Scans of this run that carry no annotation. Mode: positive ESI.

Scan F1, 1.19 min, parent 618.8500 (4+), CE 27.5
[175.097, 109] [177.113, 652] [195.123, 79] [221.139, 72] [239.149, 103] [283.176, 116] [287.149, 67] [327.203, 92] [419.234, 59] [437.237, 81] [481.263, 120] [503.309, 55] [525.290, 155] [569.322, 63] [657.369, 74] [787.434, 107] [809.451, 112] [817.435, 61] [831.461, 140] [853.469, 94] [861.966, 58] [1199.666, 1000]

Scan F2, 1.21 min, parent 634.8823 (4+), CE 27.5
[177.113, 880] [280.967, 123] [283.176, 247] [299.196, 138] [305.155, 172] [331.173, 152] [393.207, 155] [437.237, 316] [481.264, 286] [525.288, 225] [569.315, 385] [613.343, 173] [657.369, 213] [832.457, 238] [832.804, 144] [854.474, 310] [941.527, 430] [1219.200, 159] [1245.695, 1000] [1246.693, 476] [1543.443, 179] [1628.841, 203]

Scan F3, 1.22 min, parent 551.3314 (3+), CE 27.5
[119.049, 43] [131.070, 108] [133.086, 1000] [135.344, 39] [137.060, 159] [137.093, 32] [149.083, 34] [155.071, 115] [165.965, 35] [175.097, 49] [177.113, 253] [177.125, 42] [199.097, 55] [269.138, 52] [355.904, 58] [472.407, 56] [807.430, 87] [807.930, 148] [880.450, 62]

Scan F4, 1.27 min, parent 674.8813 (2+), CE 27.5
[95.049, 94] [111.045, 117] [133.086, 1000] [177.113, 190] [217.106, 86] [261.132, 153] [305.158, 153] [349.185, 168] [393.210, 235] [437.238, 290] [481.264, 283] [525.290, 203] [569.317, 104] [785.419, 90] [992.527, 115] [993.036, 91] [1023.560, 173] [1067.585, 244] [1111.610, 312] [1155.636, 337] [1172.601, 88] [1199.667, 253]

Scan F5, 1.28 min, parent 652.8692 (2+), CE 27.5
[95.049, 89] [111.045, 142] [133.086, 1000] [177.113, 218] [261.132, 123] [305.158, 158] [349.184, 159] [393.211, 181] [437.237, 225] [453.210, 92] [481.264, 283] [525.290, 166] [569.317, 93] [979.534, 123] [1023.559, 174] [1067.586, 321] [1083.562, 88] [1111.612, 327] [1127.585, 97] [1128.576, 84] [1155.638, 212] [1172.610, 78]

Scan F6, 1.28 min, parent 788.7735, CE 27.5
[87.044, 306] [89.060, 1000] [91.952, 624] [96.922, 341] [112.896, 826] [114.894, 318] [133.086, 377] [135.004, 498] [150.978, 392]

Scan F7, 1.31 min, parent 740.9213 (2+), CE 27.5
[133.086, 1000] [177.113, 202] [217.105, 108] [261.131, 110] [305.158, 193] [349.184, 238] [393.211, 282] [437.237, 290] [481.264, 366] [525.290, 312] [569.317, 231] [613.343, 133] [829.443, 112] [873.466, 105] [917.494, 116] [961.522, 106] [1111.611, 170] [1155.638, 271] [1199.665, 340] [1243.692, 429] [1287.719, 386] [1331.748, 271]

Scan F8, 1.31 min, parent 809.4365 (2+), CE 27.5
[809.446, 1000] [1595.902, 27]

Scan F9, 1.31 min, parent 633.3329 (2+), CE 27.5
[89.060, 24] [133.086, 15] [633.341, 1000] [1243.689, 51] [1244.690, 9]

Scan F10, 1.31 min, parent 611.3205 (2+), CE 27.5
[87.044, 10] [89.060, 39] [133.086, 25] [177.113, 5] [591.654, 5] [611.327, 1000] [897.499, 81] [898.000, 64] [1199.665, 53] [1200.679, 7]

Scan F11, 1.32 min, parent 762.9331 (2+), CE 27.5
[111.045, 105] [133.086, 1000] [177.113, 193] [261.132, 103] [305.158, 190] [349.184, 246] [393.211, 271] [437.237, 342] [481.263, 334] [525.291, 341] [569.316, 272] [613.343, 156] [1111.611, 109] [1124.620, 285] [1125.120, 380] [1125.616, 115] [1155.639, 174] [1199.665, 273] [1243.693, 346] [1287.718, 427] [1331.747, 376] [1375.770, 274]

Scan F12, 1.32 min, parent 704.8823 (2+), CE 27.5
[133.086, 1000] [177.113, 183] [277.106, 173] [321.132, 197] [365.159, 203] [409.185, 213] [453.211, 279] [497.237, 353] [541.264, 330] [585.291, 198] [801.389, 101] [845.419, 136] [933.469, 96] [1037.070, 118] [1037.567, 141] [1083.561, 226] [1127.587, 345] [1171.613, 481] [1172.612, 108] [1215.640, 484] [1216.645, 132] [1259.665, 296]

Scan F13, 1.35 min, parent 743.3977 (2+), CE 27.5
[743.406, 1000] [1463.823, 32]

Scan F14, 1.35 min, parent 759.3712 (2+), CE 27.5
[164.421, 72] [759.378, 361] [1479.797, 1000] [1480.797, 146]

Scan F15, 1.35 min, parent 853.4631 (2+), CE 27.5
[853.472, 1000] [1683.957, 23]

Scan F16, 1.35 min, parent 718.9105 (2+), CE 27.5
[111.045, 118] [133.086, 1000] [177.113, 176] [261.132, 123] [305.158, 177] [349.185, 176] [393.210, 228] [437.236, 260] [481.263, 290] [525.291, 222] [569.317, 189] [829.437, 89] [873.467, 92] [917.497, 95] [1059.078, 102] [1067.587, 123] [1111.616, 220] [1155.640, 257] [1199.667, 358] [1215.640, 90] [1243.692, 357] [1287.719, 246]

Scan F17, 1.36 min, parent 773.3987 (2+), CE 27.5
[167.539, 50] [773.407, 566] [1507.849, 1000] [1508.853, 244]

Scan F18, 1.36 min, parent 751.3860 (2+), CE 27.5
[133.084, 25] [162.647, 68] [751.393, 451] [1463.824, 1000] [1464.824, 235]

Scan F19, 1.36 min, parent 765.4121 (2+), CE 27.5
[133.087, 6] [765.420, 1000] [1507.847, 31] [1508.840, 6]

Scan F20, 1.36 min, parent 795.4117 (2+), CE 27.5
[172.431, 51] [795.419, 576] [1551.876, 1000] [1552.877, 302]

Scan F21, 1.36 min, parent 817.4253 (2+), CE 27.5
[177.323, 51] [817.434, 702] [1595.902, 1000] [1596.899, 323]

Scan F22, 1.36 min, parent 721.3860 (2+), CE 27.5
[133.086, 11] [721.393, 1000] [1419.793, 32] [1420.791, 8]

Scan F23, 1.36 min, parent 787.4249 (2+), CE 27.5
[787.433, 1000] [1551.876, 30] [1552.894, 8]

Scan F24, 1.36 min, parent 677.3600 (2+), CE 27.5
[133.086, 26] [677.367, 1000] [1331.745, 37] [1332.734, 8]

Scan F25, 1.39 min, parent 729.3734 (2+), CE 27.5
[133.086, 57] [157.755, 70] [729.380, 410] [1419.797, 1000] [1420.794, 240]

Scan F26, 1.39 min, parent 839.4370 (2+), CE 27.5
[182.215, 51] [839.446, 718] [1639.930, 1000] [1640.923, 224]

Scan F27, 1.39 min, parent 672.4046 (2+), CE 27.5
[95.050, 88] [99.045, 41] [111.045, 117] [113.060, 65] [131.071, 73] [133.086, 1000] [137.060, 59] [151.097, 38] [155.071, 103] [175.097, 37] [177.113, 280] [195.123, 71] [199.097, 50] [239.150, 98] [243.123, 64] [283.175, 53] [287.149, 53] [327.202, 60] [331.176, 52] [1303.677, 53] [1304.698, 117] [1305.699, 122]

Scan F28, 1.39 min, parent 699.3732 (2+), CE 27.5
[133.086, 29] [177.112, 7] [699.380, 1000] [1375.772, 34] [1376.748, 6]

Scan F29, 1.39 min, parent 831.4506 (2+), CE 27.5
[831.459, 1000] [1639.923, 20]

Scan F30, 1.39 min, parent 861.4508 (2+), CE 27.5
[187.106, 53] [861.459, 928] [1683.956, 1000] [1684.943, 210]

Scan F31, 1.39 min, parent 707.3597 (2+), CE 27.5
[133.086, 122] [152.864, 66] [177.112, 32] [707.368, 420] [1375.771, 1000] [1376.771, 224]

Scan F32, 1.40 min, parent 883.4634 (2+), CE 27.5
[191.998, 53] [883.472, 947] [1727.982, 1000] [1728.977, 293]

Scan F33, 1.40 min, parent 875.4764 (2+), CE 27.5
[133.086, 6] [875.486, 1000] [1727.989, 22]

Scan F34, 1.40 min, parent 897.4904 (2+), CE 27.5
[133.086, 6] [897.499, 1000] [1772.012, 17]

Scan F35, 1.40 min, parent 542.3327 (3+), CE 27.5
[127.015, 404] [133.087, 711] [142.530, 355] [157.905, 427] [170.900, 388] [183.771, 455] [195.201, 434] [265.418, 607] [284.614, 488] [542.338, 1000] [778.388, 754] [1036.214, 733]

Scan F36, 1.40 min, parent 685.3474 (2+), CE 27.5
[133.085, 185] [147.971, 72] [177.113, 42] [685.354, 309] [1331.745, 1000] [1332.747, 238]

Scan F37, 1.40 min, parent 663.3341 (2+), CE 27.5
[91.953, 31] [95.049, 20] [111.044, 31] [133.086, 223] [143.081, 56] [155.071, 28] [177.113, 54] [663.341, 242] [1287.718, 1000] [1288.015, 23] [1288.719, 220]

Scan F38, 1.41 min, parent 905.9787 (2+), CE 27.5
[133.086, 32] [196.892, 23] [197.004, 51] [905.987, 1000] [1772.011, 518] [1773.011, 976] [1774.008, 147]

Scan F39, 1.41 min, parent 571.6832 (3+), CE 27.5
[125.445, 412] [127.439, 372] [131.090, 328] [133.086, 1000] [139.317, 434] [156.019, 410] [158.847, 496] [166.114, 453] [177.113, 576] [177.253, 428] [178.017, 406] [186.518, 579] [396.992, 627] [672.259, 781] [725.737, 686]

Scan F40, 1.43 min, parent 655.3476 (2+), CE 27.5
[91.950, 33] [91.956, 11] [95.050, 17] [99.045, 10] [111.044, 27] [113.060, 12] [117.091, 8] [130.087, 9] [131.071, 12] [133.086, 179] [134.090, 6] [137.060, 14] [151.097, 7] [155.071, 15] [175.098, 9] [177.113, 39] [195.124, 6] [243.124, 8] [287.149, 7] [331.177, 7] [655.354, 1000] [1287.716, 40]

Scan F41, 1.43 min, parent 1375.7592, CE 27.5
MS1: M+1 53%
[152.865, 57] [572.501, 20] [733.421, 18] [1375.772, 1000]

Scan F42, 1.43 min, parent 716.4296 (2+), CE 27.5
[99.044, 43] [111.044, 87] [113.060, 58] [131.071, 79] [133.086, 1000] [137.060, 65] [155.071, 82] [157.087, 28] [175.097, 47] [177.113, 282] [195.123, 56] [199.097, 63] [221.139, 30] [239.149, 73] [243.124, 58] [283.176, 56] [287.150, 36] [327.202, 41] [371.228, 31] [375.202, 32] [1392.744, 89] [1393.751, 98]

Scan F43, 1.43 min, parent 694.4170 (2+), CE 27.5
[99.044, 43] [111.045, 83] [113.060, 61] [131.070, 81] [133.086, 1000] [137.060, 46] [155.071, 96] [175.098, 54] [177.113, 270] [195.123, 65] [199.097, 45] [221.139, 40] [239.150, 78] [243.124, 63] [283.176, 84] [287.148, 59] [327.204, 49] [331.176, 34] [371.229, 33] [375.202, 35] [1348.697, 46] [1349.730, 65]

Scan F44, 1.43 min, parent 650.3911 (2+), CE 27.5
[91.953, 61] [95.049, 78] [99.044, 49] [107.071, 41] [111.044, 91] [113.060, 69] [131.071, 54] [133.086, 1000] [137.060, 72] [155.071, 59] [177.113, 277] [195.124, 83] [199.098, 41] [221.138, 56] [239.150, 70] [243.124, 51] [283.177, 51] [287.150, 68] [327.203, 53] [331.176, 44] [1260.659, 52] [1261.654, 74]

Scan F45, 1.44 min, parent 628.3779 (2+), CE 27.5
[87.045, 151] [89.060, 1000] [91.950, 60] [91.954, 38] [95.049, 51] [111.045, 65] [131.071, 39] [133.087, 609] [137.061, 39] [155.070, 37] [177.114, 155] [239.151, 56] [243.124, 58] [269.275, 34] [283.177, 33] [560.261, 49] [685.003, 35] [691.724, 35] [1026.817, 34] [1191.184, 33] [1216.627, 73] [1217.620, 73]

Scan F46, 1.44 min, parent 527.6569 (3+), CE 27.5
[148.257, 438] [269.765, 695] [291.063, 1000]

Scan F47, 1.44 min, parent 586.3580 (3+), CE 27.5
[133.086, 1000] [160.967, 181] [171.305, 214] [172.489, 209] [177.114, 348] [181.723, 194] [190.302, 196] [198.022, 212] [217.254, 204] [260.725, 231] [283.177, 264] [332.161, 252] [349.196, 278] [499.766, 301] [636.818, 321] [1645.788, 370]

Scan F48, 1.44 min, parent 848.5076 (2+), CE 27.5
[131.070, 93] [133.086, 1000] [134.089, 70] [137.060, 55] [175.097, 62] [177.113, 291] [199.097, 39] [221.138, 41] [239.150, 54] [283.176, 64] [327.204, 50] [331.176, 48] [375.201, 46] [463.253, 43] [595.237, 34] [701.181, 35] [817.524, 38] [872.353, 37] [1655.905, 62] [1656.890, 108] [1657.909, 413] [1658.911, 349]

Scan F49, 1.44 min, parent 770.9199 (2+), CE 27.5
[111.044, 145] [133.086, 1000] [137.060, 105] [177.113, 177] [321.133, 164] [365.158, 181] [409.185, 241] [453.211, 214] [497.236, 314] [541.267, 336] [585.289, 278] [629.313, 158] [845.412, 118] [889.443, 141] [977.484, 122] [1021.508, 153] [1171.590, 171] [1215.646, 343] [1259.674, 389] [1303.698, 511] [1347.722, 500] [1391.726, 317]

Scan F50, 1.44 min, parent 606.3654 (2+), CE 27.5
[87.044, 264] [89.060, 1000] [91.950, 387] [91.955, 162] [93.814, 86] [95.049, 107] [131.070, 131] [133.087, 821] [163.558, 106] [177.112, 231] [481.311, 103] [491.541, 106] [565.114, 140] [761.759, 141]

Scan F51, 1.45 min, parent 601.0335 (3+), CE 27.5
[133.087, 1000] [137.772, 253] [177.113, 606] [239.150, 548] [396.991, 504] [1093.371, 598] [1318.095, 572] [1366.420, 601] [1424.664, 558] [1549.440, 740] [1593.814, 726]

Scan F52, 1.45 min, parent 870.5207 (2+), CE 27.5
[131.070, 81] [133.086, 1000] [137.060, 58] [155.329, 45] [175.096, 48] [177.113, 303] [186.091, 45] [189.105, 50] [283.177, 76] [327.203, 66] [355.049, 58] [375.200, 62] [499.578, 67] [526.694, 58] [564.199, 62] [1438.449, 81] [1699.925, 143] [1700.937, 664] [1701.924, 826] [1702.929, 121]

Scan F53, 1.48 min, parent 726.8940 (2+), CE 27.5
[126.496, 121] [130.087, 118] [133.086, 1000] [177.113, 241] [197.454, 118] [353.037, 209] [365.160, 186] [396.848, 122] [409.184, 147] [453.214, 122] [497.235, 210] [541.262, 248] [585.292, 179] [801.379, 117] [977.491, 152] [1083.552, 163] [1127.577, 194] [1171.580, 258] [1215.611, 373] [1259.642, 410] [1303.668, 258] [1453.174, 136]

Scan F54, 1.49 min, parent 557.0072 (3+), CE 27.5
[142.274, 441] [149.620, 513] [150.659, 589] [168.717, 538] [209.563, 645] [249.538, 768] [742.649, 893] [1006.240, 965] [1033.863, 1000]

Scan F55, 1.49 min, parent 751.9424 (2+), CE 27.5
[111.044, 58] [113.060, 105] [131.071, 79] [133.086, 1000] [134.090, 97] [135.081, 63] [137.061, 48] [155.071, 81] [177.113, 231] [199.098, 76] [209.118, 205] [221.138, 40] [239.150, 94] [283.176, 42] [287.149, 46] [327.203, 62] [331.176, 42] [519.480, 41] [1374.866, 49] [1463.823, 44] [1464.832, 234] [1465.840, 199]

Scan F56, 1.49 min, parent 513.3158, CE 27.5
[57.018, 331] [91.953, 436] [104.108, 593] [184.074, 1000] [185.078, 129] [241.305, 128] [477.186, 339]

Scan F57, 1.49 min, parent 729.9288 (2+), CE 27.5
[111.044, 85] [113.060, 55] [117.091, 30] [131.071, 63] [133.086, 1000] [137.061, 56] [155.071, 64] [175.097, 36] [177.113, 247] [199.098, 49] [239.150, 50] [243.123, 38] [283.176, 36] [327.118, 27] [327.201, 47] [331.176, 54] [371.229, 38] [463.251, 38] [1032.737, 28] [1419.811, 131] [1420.804, 299] [1421.775, 71]

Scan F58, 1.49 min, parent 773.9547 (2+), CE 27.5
[109.064, 38] [110.507, 42] [111.044, 78] [113.059, 59] [130.740, 47] [131.070, 72] [133.086, 968] [137.059, 50] [155.071, 81] [167.651, 54] [177.112, 307] [222.804, 59] [283.176, 126] [287.150, 92] [294.265, 70] [375.204, 81] [388.351, 76] [427.913, 70] [904.203, 90] [1507.851, 583] [1508.852, 1000] [1509.851, 238]

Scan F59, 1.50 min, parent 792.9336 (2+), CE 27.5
[133.086, 1000] [166.706, 204] [177.113, 483] [179.489, 231] [365.159, 626] [409.189, 297] [445.166, 336] [453.210, 580] [497.242, 361] [541.265, 353] [1259.662, 355] [1303.704, 386] [1347.717, 505] [1391.744, 806]

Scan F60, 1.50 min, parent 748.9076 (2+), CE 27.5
[133.087, 1000] [250.330, 148] [258.726, 149] [321.130, 194] [497.239, 162] [541.261, 240] [585.292, 210] [1031.259, 166] [1109.555, 185] [1171.576, 226] [1215.615, 304] [1259.648, 451] [1303.671, 364] [1442.583, 164]

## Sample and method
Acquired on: Thermo Q Exactive Orbitrap
Sample: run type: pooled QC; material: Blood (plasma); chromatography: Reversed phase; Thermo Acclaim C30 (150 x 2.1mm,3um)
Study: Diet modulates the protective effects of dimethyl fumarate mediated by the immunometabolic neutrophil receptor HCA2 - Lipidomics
